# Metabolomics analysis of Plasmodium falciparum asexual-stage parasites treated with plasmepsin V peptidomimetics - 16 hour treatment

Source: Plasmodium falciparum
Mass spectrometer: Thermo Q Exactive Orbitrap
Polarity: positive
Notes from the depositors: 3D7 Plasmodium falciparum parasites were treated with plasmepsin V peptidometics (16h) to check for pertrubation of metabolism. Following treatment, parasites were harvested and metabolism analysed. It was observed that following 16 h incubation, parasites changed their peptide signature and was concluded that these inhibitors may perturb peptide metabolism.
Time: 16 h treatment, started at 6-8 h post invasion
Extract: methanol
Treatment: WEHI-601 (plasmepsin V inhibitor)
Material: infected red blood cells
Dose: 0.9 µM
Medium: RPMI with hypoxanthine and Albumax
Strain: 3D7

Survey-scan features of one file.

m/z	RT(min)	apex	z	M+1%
175.119	27.39	6.6e4	-	-
337.873	27.40	3.7e4	-	-
312.217	27.44	7.6e4	1	19
203.107	27.44	5.7e4	-	-
259.190	27.44	4.1e4	-	-
183.065	27.45	1.0e5	-	-
165.054	27.45	8.3e4	-	-
277.179	27.45	6.0e4	-	-
317.171	27.47	6.8e4	-	-
351.585	27.47	5.9e4	-	-
413.288	27.49	9.3e4	-	-
459.271	27.49	5.2e4	-	-
308.568	27.49	4.4e4	-	-
239.127	27.50	1.3e5	-	-
167.034	27.50	1.0e5	-	-
724.567	27.50	5.8e4	-	-
363.289	27.50	5.6e4	-	-
415.245	27.50	5.2e4	-	-
325.219	27.50	4.8e4	-	-
374.062	27.50	4.8e4	-	-
503.297	27.50	4.7e4	-	-
526.373	27.52	1.7e5	-	-
251.164	27.52	8.9e4	-	-
382.780	27.52	7.1e4	-	-
350.267	27.52	6.2e4	-	-
332.279	27.52	5.8e4	-	-
262.237	27.52	5.8e4	-	-
372.065	27.52	4.9e4	-	-
499.403	27.54	1.3e5	-	-
449.912	27.54	1.1e5	-	-
177.091	27.54	6.3e4	-	-
225.148	27.54	3.8e4	-	-
223.096	27.55	3.4e5	1	23
181.122	27.55	8.8e4	-	-
365.205	27.55	3.6e4	-	-
432.885	27.57	1.3e5	-	-
552.811	27.57	1.1e5	-	-
284.961	27.57	8.1e4	-	-
271.201	27.57	6.5e4	-	-
251.200	27.58	6.9e4	-	-
